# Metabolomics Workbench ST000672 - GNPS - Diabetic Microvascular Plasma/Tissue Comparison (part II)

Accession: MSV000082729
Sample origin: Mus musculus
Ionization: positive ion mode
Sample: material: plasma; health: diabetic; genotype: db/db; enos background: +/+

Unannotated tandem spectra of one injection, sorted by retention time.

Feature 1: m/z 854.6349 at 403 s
big peaks [>40%]: m/z 796.581
mid-size peaks [10-40%]: m/z 184.073

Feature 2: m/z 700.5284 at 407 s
big peaks [>40%]: m/z 700.522 337.274
mid-size peaks [10-40%]: m/z 364.259 559.506
small peaks [<10%]: m/z 371.102 355.069 445.125 460.280 341.021 281.051 429.086 427.305

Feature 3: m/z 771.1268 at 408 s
big peaks [>40%]: m/z 760.583 184.073
mid-size peaks [10-40%]: m/z 761.582 723.485 185.077
small peaks [<10%]: m/z 599.496 762.592 630.538 629.539 759.569 763.599 764.599 186.078 758.559

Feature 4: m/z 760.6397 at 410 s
big peaks [>40%]: m/z 184.074
mid-size peaks [10-40%]: m/z 758.161 125.001
small peaks [<10%]: m/z 496.341 184.858 184.964 185.169 86.098 185.068

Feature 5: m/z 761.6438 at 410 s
big peaks [>40%]: m/z 184.074 185.076
mid-size peaks [10-40%]: m/z 759.160
small peaks [<10%]: m/z 125.000

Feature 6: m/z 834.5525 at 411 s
big peaks [>40%]: m/z 184.073
mid-size peaks [10-40%]: m/z 831.938 125.000
small peaks [<10%]: m/z 524.371 184.962 86.098

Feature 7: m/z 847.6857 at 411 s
big peaks [>40%]: m/z 760.584
mid-size peaks [10-40%]: m/z 184.074
small peaks [<10%]: m/z 834.595

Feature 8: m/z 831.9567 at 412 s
big peaks [>40%]: m/z 811.602 810.600 184.073
mid-size peaks [10-40%]: m/z 812.604 649.518
small peaks [<10%]: m/z 773.499 744.577 773.589 185.077

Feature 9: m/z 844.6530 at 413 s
big peaks [>40%]: m/z 786.599
mid-size peaks [10-40%]: m/z 184.074
small peaks [<10%]: m/z 761.588 835.600 836.605

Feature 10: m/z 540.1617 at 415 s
big peaks [>40%]: m/z 540.161
mid-size peaks [10-40%]: m/z 283.049 507.104 523.137 285.047 419.032 284.050 282.051
small peaks [<10%]: m/z 281.051 330.959 328.967 417.033 149.063 147.065 418.033 345.015 343.016 223.082 329.965 344.013 267.017 148.066 225.065 221.086

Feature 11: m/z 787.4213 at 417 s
big peaks [>40%]: m/z 184.073
mid-size peaks [10-40%]: m/z 185.075 785.091 125.000
small peaks [<10%]: m/z 184.961 525.373 86.098

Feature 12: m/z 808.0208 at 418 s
big peaks [>40%]: m/z 787.604 184.072 786.598
mid-size peaks [10-40%]: m/z 788.607 749.504 625.515
small peaks [<10%]: m/z 185.076

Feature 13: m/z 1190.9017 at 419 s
big peaks [>40%]: m/z 808.581 786.599 809.579 1190.884 787.606
mid-size peaks [10-40%]: m/z 810.595
small peaks [<10%]: m/z 184.073 749.506 788.610 750.512 625.512

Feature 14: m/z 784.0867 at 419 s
big peaks [>40%]: m/z 184.073
small peaks [<10%]: m/z 185.077 627.533

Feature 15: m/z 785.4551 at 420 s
big peaks [>40%]: m/z 184.073
mid-size peaks [10-40%]: m/z 185.077

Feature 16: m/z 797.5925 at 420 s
big peaks [>40%]: m/z 786.601 797.596
mid-size peaks [10-40%]: m/z 184.073 787.606 749.505 625.515
small peaks [<10%]: m/z 656.565

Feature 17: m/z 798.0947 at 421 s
big peaks [>40%]: m/z 786.599 787.603
mid-size peaks [10-40%]: m/z 184.073 798.087 749.507 788.602 750.513 625.514
small peaks [<10%]: m/z 626.511 502.331

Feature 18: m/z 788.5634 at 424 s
big peaks [>40%]: m/z 184.073 185.076
mid-size peaks [10-40%]: m/z 186.077 786.088
small peaks [<10%]: m/z 125.000

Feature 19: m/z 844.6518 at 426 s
big peaks [>40%]: m/z 786.598
mid-size peaks [10-40%]: m/z 844.649 184.073

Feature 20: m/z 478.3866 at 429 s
big peaks [>40%]: m/z 88.114 478.388

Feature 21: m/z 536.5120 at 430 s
big peaks [>40%]: m/z 265.272 264.269 266.276
mid-size peaks [10-40%]: m/z 518.524 281.051 283.284
small peaks [<10%]: m/z 503.104 415.037 519.159 284.277 252.271 281.062 253.265 506.518 266.159 282.271 147.066

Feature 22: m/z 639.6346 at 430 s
big peaks [>40%]: m/z 639.636
mid-size peaks [10-40%]: m/z 88.113 534.522 264.269
small peaks [<10%]: m/z 516.517 552.556 604.570 621.612

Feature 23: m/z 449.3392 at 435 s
big peaks [>40%]: m/z 449.335 59.063
small peaks [<10%]: m/z 349.218 350.339

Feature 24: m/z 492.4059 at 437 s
big peaks [>40%]: m/z 102.128 492.406 475.294
mid-size peaks [10-40%]: m/z 363.171 419.234
small peaks [<10%]: m/z 307.104 251.041 101.113 411.081 411.108 363.196

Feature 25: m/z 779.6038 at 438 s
big peaks [>40%]: m/z 638.557
mid-size peaks [10-40%]: m/z 388.292 387.289 392.293
small peaks [<10%]: m/z 393.295 637.552

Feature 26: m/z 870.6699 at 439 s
big peaks [>40%]: m/z 812.615
mid-size peaks [10-40%]: m/z 870.664 184.073

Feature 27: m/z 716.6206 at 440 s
big peaks [>40%]: m/z 184.078 100.114 575.524 575.491 339.293 609.250 669.358
mid-size peaks [10-40%]: m/z 699.442 100.127
small peaks [<10%]: m/z 356.984 320.209

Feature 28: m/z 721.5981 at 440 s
big peaks [>40%]: m/z 580.538
mid-size peaks [10-40%]: m/z 579.535

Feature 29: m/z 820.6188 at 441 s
big peaks [>40%]: m/z 820.621 762.599
mid-size peaks [10-40%]: m/z 184.073

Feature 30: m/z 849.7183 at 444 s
big peaks [>40%]: m/z 762.601
mid-size peaks [10-40%]: m/z 184.073

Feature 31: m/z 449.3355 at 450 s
big peaks [>40%]: m/z 449.339 59.063
small peaks [<10%]: m/z 350.336

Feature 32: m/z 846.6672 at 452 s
big peaks [>40%]: m/z 788.616
mid-size peaks [10-40%]: m/z 846.662 184.073

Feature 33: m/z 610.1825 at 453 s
big peaks [>40%]: m/z 610.182 355.070
mid-size peaks [10-40%]: m/z 281.052 221.085 267.000 575.503 400.985 313.274
small peaks [<10%]: m/z 337.274 415.036 577.125 147.066 489.055 326.966 371.102

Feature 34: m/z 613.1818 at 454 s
big peaks [>40%]: m/z 613.182
mid-size peaks [10-40%]: m/z 358.068 357.068 356.071
small peaks [<10%]: m/z 355.069 268.998 282.052 283.049 221.085 268.000 222.086 403.983 266.999 223.083 281.051 402.981 580.125 284.048 269.996 418.034 492.053 578.517 224.081 147.065 401.984 417.037 577.510 73.049

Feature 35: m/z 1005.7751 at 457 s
big peaks [>40%]: m/z 615.491
mid-size peaks [10-40%]: m/z 413.265

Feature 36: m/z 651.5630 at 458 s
big peaks [>40%]: m/z 651.564
mid-size peaks [10-40%]: m/z 59.064
small peaks [<10%]: m/z 531.447 591.436 641.496 531.477 641.527 634.615 616.618 261.131 264.268 261.116 88.114

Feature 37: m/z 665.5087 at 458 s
big peaks [>40%]: m/z 665.505
mid-size peaks [10-40%]: m/z 609.398 553.334
small peaks [<10%]: m/z 497.268 496.269 552.331 608.393 440.205 441.212 384.146 495.275 608.420 630.531 551.328 385.136

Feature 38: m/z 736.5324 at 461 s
big peaks [>40%]: m/z 575.504 463.304 439.305
mid-size peaks [10-40%]: m/z 369.348
small peaks [<10%]: m/z 701.570 74.099 719.575 719.534 313.286 351.214 663.435

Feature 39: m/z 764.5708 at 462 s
big peaks [>40%]: m/z 184.073 579.531
mid-size peaks [10-40%]: m/z 185.076 102.127 186.076
small peaks [<10%]: m/z 663.456 577.514

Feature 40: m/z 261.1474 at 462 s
big peaks [>40%]: m/z 98.976
mid-size peaks [10-40%]: m/z 159.999 140.002 160.035 99.979 159.037 141.037 141.006 201.070 158.994
small peaks [<10%]: m/z 201.100 98.940 99.009

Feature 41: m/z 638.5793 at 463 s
big peaks [>40%]: m/z 603.524
mid-size peaks [10-40%]: m/z 621.543 339.289 340.292
small peaks [<10%]: m/z 338.276 341.296 337.273 283.261 311.293

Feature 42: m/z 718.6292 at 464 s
big peaks [>40%]: m/z 718.629
mid-size peaks [10-40%]: m/z 100.113 184.075
small peaks [<10%]: m/z 700.564 350.224 428.368 577.528 658.501 185.078 430.375 658.469 611.249 603.544 369.352 319.197 332.219

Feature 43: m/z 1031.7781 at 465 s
big peaks [>40%]: m/z 641.508
mid-size peaks [10-40%]: m/z 413.266

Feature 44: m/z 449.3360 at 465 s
big peaks [>40%]: m/z 449.335 59.063

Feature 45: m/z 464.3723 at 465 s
big peaks [>40%]: m/z 464.375 74.098
mid-size peaks [10-40%]: m/z 447.096 343.009 326.984
small peaks [<10%]: m/z 411.220 102.130 429.089 342.027

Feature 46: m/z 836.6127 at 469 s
big peaks [>40%]: m/z 777.595 653.601
small peaks [<10%]: m/z 776.596 652.602 777.520 184.073

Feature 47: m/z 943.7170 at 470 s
big peaks [>40%]: m/z 943.705
small peaks [<10%]: m/z 885.657 883.634 836.663 777.565 855.635 908.714 787.597 777.600 653.616 652.598 617.508 925.720 883.530 742.595 663.446 653.588 573.497 553.360 553.440 925.675 812.581 552.539 364.130 59.062 836.616 59.073

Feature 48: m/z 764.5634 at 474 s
big peaks [>40%]: m/z 579.534 184.073
mid-size peaks [10-40%]: m/z 185.077 102.128
small peaks [<10%]: m/z 186.076 705.517 491.360 369.347 663.463

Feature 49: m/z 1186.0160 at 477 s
big peaks [>40%]: m/z 617.510 1186.020
mid-size peaks [10-40%]: m/z 591.495

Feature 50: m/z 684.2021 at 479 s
big peaks [>40%]: m/z 684.201
mid-size peaks [10-40%]: m/z 429.088 341.017 355.071
small peaks [<10%]: m/z 221.084 281.052 207.032 266.997 400.984 147.066 489.055 324.987 295.102

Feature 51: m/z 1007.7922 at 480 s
big peaks [>40%]: m/z 617.511 413.267 1007.784
